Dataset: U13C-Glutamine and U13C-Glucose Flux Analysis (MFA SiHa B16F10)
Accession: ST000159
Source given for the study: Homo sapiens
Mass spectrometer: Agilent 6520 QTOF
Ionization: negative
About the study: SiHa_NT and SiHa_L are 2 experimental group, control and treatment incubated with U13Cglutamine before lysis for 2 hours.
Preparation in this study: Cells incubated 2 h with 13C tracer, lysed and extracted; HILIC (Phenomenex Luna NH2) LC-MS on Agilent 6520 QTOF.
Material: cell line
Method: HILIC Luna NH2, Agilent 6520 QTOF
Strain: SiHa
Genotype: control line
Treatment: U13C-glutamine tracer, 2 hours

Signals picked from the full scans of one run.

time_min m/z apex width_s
2.97 351.220 5.7e3 17
2.97 337.205 5.7e3 17
2.97 381.231 5.2e3 16
3.00 307.194 9.4e3 15
3.02 760.567 6.6e3 22
3.02 429.080 4.2e3 16
3.02 425.257 3.4e3 15
3.02 745.545 3.4e3 20
3.04 323.191 4.1e3 17
3.05 465.304 2.9e4 17
3.05 293.179 1.9e4 16
3.05 353.202 4.4e3 16
3.09 309.174 5.2e3 17
3.10 819.517 1.8e4 18
3.10 759.564 1.4e4 21
3.10 279.163 8.6e3 13
3.10 349.206 6.9e3 15
3.12 363.221 4.0e3 17
3.15 265.148 2.7e4 16
3.15 216.037 3.6e3 113
3.17 339.199 1.2e4 17
3.17 492.345 4.8e3 18
3.17 480.307 3.5e3 18
3.19 285.095 4.7e3 68
3.20 325.184 2.9e4 16
3.22 555.156 4.3e3 53
3.24 747.561 6.1e3 26
3.25 311.165 2.5e4 18
3.27 307.162 6.8e3 4
3.30 367.105 1.8e5 104
3.32 297.152 6.7e3 19
3.34 283.030 1.4e4 114
3.35 399.115 4.5e3 103
3.37 366.109 4.0e4 104
3.40 282.033 3.6e3 116
3.44 209.084 9.5e3 17
3.45 773.555 9.6e3 29
3.47 761.581 4.2e4 25
3.47 616.470 5.6e3 26
3.47 748.560 3.6e3 26
3.49 764.563 5.0e3 27
3.49 687.543 4.5e3 25
3.49 339.111 3.7e3 70
3.50 745.502 6.7e3 18
3.50 507.298 3.6e3 21
3.55 327.233 1.4e4 20
3.55 212.088 5.7e3 68
3.55 151.061 3.4e3 93
3.57 832.651 8.5e3 23
3.60 329.248 7.2e3 20
3.62 303.233 4.9e3 22
3.62 328.235 4.0e3 22
3.65 379.251 6.7e3 20
3.65 789.549 3.7e3 29
3.67 283.264 2.4e5 20
3.67 463.327 1.6e4 20
3.67 285.098 4.6e3 20
3.69 279.233 6.3e3 22
3.70 281.248 4.8e4 20
3.70 269.247 7.0e3 12
3.72 788.544 7.5e3 29
3.72 461.310 4.3e3 20
3.74 301.217 3.7e3 20
3.75 187.008 1.1e4 18
3.77 351.220 8.5e3 23
3.79 255.233 3.1e5 21
3.80 435.296 1.6e4 23
3.80 254.221 3.5e3 20
3.82 747.519 2.4e4 23
3.82 838.560 4.7e3 32
3.82 437.309 3.9e3 22
3.84 297.243 8.4e3 24
3.84 132.092 3.6e3 58
3.85 253.217 1.7e4 21
3.85 241.217 6.8e3 26
3.87 283.163 5.6e3 54
3.87 467.317 4.0e3 24
3.94 130.087 4.4e5 65
3.94 368.119 5.3e4 101
3.94 311.154 2.8e4 59
3.97 369.121 1.5e5 94
3.97 227.201 1.5e4 26
3.99 312.164 2.1e4 57
3.99 113.025 2.1e4 99
3.99 547.168 1.3e4 99
3.99 372.139 5.1e3 70
3.99 354.053 3.5e3 24
4.00 182.075 1.0e4 90
4.02 304.052 3.9e3 63
4.04 907.534 4.4e3 22
4.05 181.071 1.4e5 100
4.05 371.135 3.2e4 68
4.05 131.090 3.2e4 65
4.05 370.128 2.7e4 81
4.05 353.049 1.6e4 23
4.05 180.059 1.2e4 143
4.05 881.518 6.7e3 23
4.07 762.518 5.2e3 25
4.09 310.150 2.0e5 61
4.09 161.045 1.6e4 72
4.09 387.187 7.3e3 74
4.09 107.036 3.4e3 52
4.10 371.059 5.1e3 19
4.10 131.036 5.1e3 66
4.12 71.015 8.9e3 68
4.12 557.171 5.4e3 103
4.14 179.056 1.6e5 143
4.14 342.158 5.7e3 101
4.15 89.025 4.3e4 67
4.15 883.534 3.7e4 21
4.15 199.170 4.3e3 38
4.17 119.036 3.8e4 92
4.17 59.015 2.2e4 101
4.17 909.551 1.3e4 25
4.17 143.035 9.4e3 74
4.17 85.030 5.6e3 103
4.19 857.518 1.7e4 22
4.19 298.148 1.4e4 48
4.19 269.212 1.1e4 31
4.19 101.025 8.5e3 76
4.20 269.147 7.8e3 58
4.22 149.045 3.7e3 63
4.24 356.117 4.4e3 31
4.27 833.518 4.7e4 20
4.27 807.502 1.6e4 21
4.29 859.534 2.0e4 22
4.29 720.497 1.1e4 24
4.32 296.135 1.5e5 55
4.34 911.564 1.2e4 24
4.35 847.541 4.1e3 17
4.37 776.551 4.1e3 31
4.39 885.550 7.1e4 23
4.42 328.138 5.7e3 50
4.44 873.554 3.5e3 23
4.45 835.533 4.8e4 25
4.45 861.550 4.5e4 23
4.45 198.074 5.2e3 82
4.47 285.106 5.9e3 57
4.47 293.176 3.7e3 41
4.49 168.066 1.1e4 50
4.49 775.549 6.4e3 26
4.52 88.041 3.7e3 118
4.65 171.137 5.3e3 52
4.67 255.133 7.7e3 45
4.69 116.072 3.6e5 79
4.69 345.137 9.4e3 55
4.70 373.174 1.2e4 60
4.70 253.123 9.5e3 31
4.75 465.173 5.6e3 41
4.77 271.101 1.2e4 50
4.80 405.154 1.7e4 58
4.80 346.145 3.8e3 53
4.82 790.558 8.3e3 58
4.87 406.155 5.6e3 52
4.87 303.132 5.1e3 35
4.89 211.078 4.7e3 122
4.90 157.123 2.5e4 44
4.90 888.569 1.1e4 50
4.90 599.232 4.3e3 47
4.92 285.098 6.4e3 229
4.95 791.562 4.1e3 57
4.97 746.512 5.6e3 60
4.97 792.547 3.5e3 51
4.99 887.564 2.2e4 57
4.99 818.564 3.5e3 51
5.00 764.525 5.6e3 55
5.04 714.507 3.5e3 35
5.05 772.528 3.4e3 31
5.07 866.586 4.0e3 38
5.09 204.084 1.2e4 41
5.09 816.575 9.4e3 47
5.09 129.056 4.8e3 41
5.12 164.071 2.6e5 49
5.12 147.044 1.6e4 48
5.12 376.143 4.4e3 46
5.15 344.134 4.5e4 55
5.15 460.185 6.8e3 42
5.15 390.149 3.8e3 31
5.17 383.145 1.9e4 41
5.17 889.579 9.2e3 35
5.17 171.102 6.7e3 11
5.17 310.139 5.3e3 30
5.19 148.043 3.5e4 64
5.19 863.565 3.4e4 28
5.19 817.578 5.0e3 48
5.20 203.082 8.1e4 40
5.20 421.174 8.5e3 54
5.22 328.111 1.5e4 57
5.22 143.107 4.1e3 51
5.25 171.103 7.6e3 53
5.25 368.114 4.1e3 32
5.27 217.030 9.6e3 45
5.27 890.583 4.6e3 31
5.27 387.168 4.3e3 42
5.30 498.288 5.3e3 28
5.30 399.114 3.5e3 36
5.39 722.512 1.8e4 30
5.39 359.119 5.2e3 65
5.40 239.076 3.1e4 77
5.44 221.012 8.7e3 67
5.47 748.528 1.2e4 45
5.54 749.531 5.6e3 50
5.54 119.068 4.4e3 29
5.54 239.023 4.2e3 57
5.55 842.589 3.8e3 79
5.60 201.038 4.2e3 51
5.64 61.989 4.5e3 55
5.67 337.061 3.7e3 19
5.72 114.056 4.6e3 69
5.94 804.575 4.3e3 48
6.35 316.116 3.7e4 88
6.35 232.924 3.5e3 124
6.37 242.079 2.0e4 101
6.37 318.098 1.0e4 88
6.39 283.027 3.7e3 49
6.42 171.006 1.3e4 81
6.44 352.082 6.9e3 72
6.49 317.120 4.8e3 118
6.49 256.095 4.2e3 79
6.55 136.936 4.4e3 186
6.57 792.573 8.3e3 41
6.64 794.560 3.8e3 49
6.67 154.946 1.8e4 171
6.77 172.957 2.6e4 213
6.77 360.129 4.6e3 54
6.84 437.168 9.3e3 55
6.89 818.591 2.2e4 54
6.89 371.059 1.8e4 43
6.90 173.957 3.6e3 137
6.90 743.541 3.5e3 43
6.94 716.522 4.9e3 43
6.95 742.538 6.9e3 44
6.97 820.578 9.6e3 57
7.00 207.069 1.9e4 349
7.05 766.538 7.8e3 42
7.10 573.483 3.3e3 35
7.12 767.541 3.9e3 41
7.14 574.481 4.3e3 32
7.15 572.480 7.8e3 37
7.15 406.155 4.5e3 83
7.17 832.512 4.0e3 25
7.19 247.041 4.2e3 73
7.24 193.053 4.0e3 281
7.25 844.606 7.3e3 60
7.29 202.048 5.4e3 74
7.32 242.174 3.6e3 20
7.34 808.512 9.9e3 22
7.35 845.609 4.0e3 55
7.39 834.528 2.3e4 22
7.39 809.517 4.9e3 22
7.42 208.070 3.7e3 168
7.45 836.542 1.5e4 31
7.47 784.512 5.9e3 23
7.47 192.065 5.6e3 18
7.47 448.304 4.0e3 19
7.52 810.527 1.7e4 30
7.52 758.497 1.4e4 23
7.52 837.546 7.3e3 30
7.74 732.481 5.4e3 24
7.77 383.120 4.3e3 57
7.79 786.528 5.3e4 23
7.79 190.052 6.2e3 18
7.80 181.068 2.3e4 66
7.80 146.027 3.9e3 35
7.82 392.137 4.3e3 80
7.84 760.512 4.6e4 23
7.84 812.543 1.5e4 29
7.84 152.001 1.2e4 20
7.84 176.043 6.1e3 134
7.84 163.039 5.8e3 63
7.85 180.065 2.2e5 63
7.87 838.556 4.9e3 40
7.87 327.061 4.6e3 43
7.90 353.133 4.2e3 27
7.95 178.049 1.9e4 20
7.95 166.016 8.1e3 22
8.00 774.528 6.3e3 36
8.00 125.007 6.2e3 33
8.02 249.024 4.6e3 25
8.07 124.006 1.6e5 32
8.07 126.003 8.1e3 31
8.07 271.002 7.3e3 25
8.10 297.073 8.7e3 30
8.22 814.557 5.0e3 68
8.27 323.145 9.1e3 19
8.27 172.059 5.2e3 22
8.29 339.120 3.8e3 19
8.32 74.024 5.7e3 76
8.32 291.115 5.0e3 21
8.37 789.547 2.2e4 68
8.44 790.550 6.7e3 61
8.49 788.543 4.8e4 66
8.80 118.050 3.7e4 74
8.90 794.547 3.4e3 64
9.05 441.131 8.0e3 84
9.10 367.242 3.8e3 60
9.12 443.130 3.8e3 83
9.14 261.056 4.8e3 59
9.20 145.061 4.6e4 54
9.20 208.037 9.8e3 73
9.20 127.050 4.1e3 42
9.20 210.034 3.9e3 72
9.20 780.565 3.4e3 59
9.22 149.074 1.8e4 54
9.22 133.051 1.4e4 52
9.22 258.920 5.8e3 58
9.22 114.057 4.9e3 47
9.22 345.089 4.1e3 74
9.22 148.071 3.7e3 34
9.24 150.078 5.6e5 50
9.24 247.040 1.7e4 76
9.25 151.077 6.2e3 42
9.25 956.974 4.7e3 49
9.27 132.067 4.0e4 54
9.27 215.032 5.6e3 66
9.29 152.082 4.0e3 44
9.30 249.037 7.2e3 76
9.30 325.030 4.0e3 56
9.34 955.971 2.4e4 49
9.34 957.969 8.1e3 49
9.34 274.051 4.0e3 79
9.37 216.068 7.8e3 10
9.39 202.052 1.2e4 15
9.40 309.082 4.6e3 18
9.44 187.041 9.2e4 9
9.44 186.045 2.1e4 9
9.44 115.021 5.9e3 11
9.45 270.974 1.1e4 16
9.45 288.986 7.8e3 13
9.47 221.013 9.8e3 12
9.49 298.989 4.1e3 13
9.67 189.040 7.4e3 15
9.67 160.061 4.3e3 16
9.77 452.176 5.6e3 21
9.77 323.079 5.4e3 23
9.77 226.089 3.8e3 24
9.80 438.164 1.2e4 11
9.82 146.082 1.8e4 19
9.84 322.077 2.9e4 22
9.84 254.079 1.9e4 21
9.84 88.041 5.4e3 19
9.85 218.103 3.6e5 20
9.85 321.080 6.9e3 23
9.85 400.054 6.6e3 23
9.89 445.199 7.8e3 15
9.90 437.212 2.1e4 15
10.02 372.106 8.8e3 14
10.04 133.052 3.0e4 17
10.04 128.035 1.9e4 17
10.05 154.062 4.7e4 47
10.09 152.995 3.3e4 16
10.14 287.142 4.7e3 18
10.14 155.064 4.7e3 42
10.27 176.045 6.2e3 95
10.29 146.046 2.3e4 19
10.29 214.048 1.9e4 36
10.39 207.069 1.2e4 232
10.59 211.000 6.4e3 20
10.59 274.127 5.6e3 22
10.60 273.127 3.2e4 21
10.70 239.004 3.5e3 18
10.74 135.030 1.3e4 29
10.77 208.934 4.6e3 48
10.94 154.947 2.0e4 210
10.94 232.925 8.0e3 183
10.94 173.957 4.2e3 210
10.94 174.956 3.5e3 207
11.22 156.951 3.4e3 42
11.35 1040.040 6.6e3 6
11.64 358.938 5.1e3 13
11.65 247.036 4.1e3 37
11.67 223.020 8.7e3 61
11.67 276.942 5.2e3 117
11.74 181.009 4.3e3 95
11.75 245.043 1.1e4 37
11.75 387.025 8.9e3 46
11.77 59.015 3.1e4 87
11.77 358.943 5.3e3 54
11.77 492.990 3.7e3 46
11.79 141.017 1.3e5 76
11.79 305.023 1.3e4 55
11.79 440.937 3.9e3 30
11.79 469.028 3.6e3 41
11.82 345.015 1.0e4 55
11.82 195.051 9.4e3 32
11.82 410.987 8.6e3 53
11.84 427.016 3.7e3 49
11.85 280.969 3.5e3 80
11.87 358.937 5.0e3 11
11.87 405.157 3.5e3 225
11.92 151.026 9.7e3 28
11.94 263.011 4.6e3 66
11.98 328.984 1.1e4 70
12.02 246.981 1.3e4 89
12.04 368.976 4.5e3 72
12.10 176.983 2.3e4 127
12.27 286.973 5.0e3 87
12.28 270.940 3.6e3 87
12.30 173.104 7.9e3 57
12.47 204.970 4.4e3 111
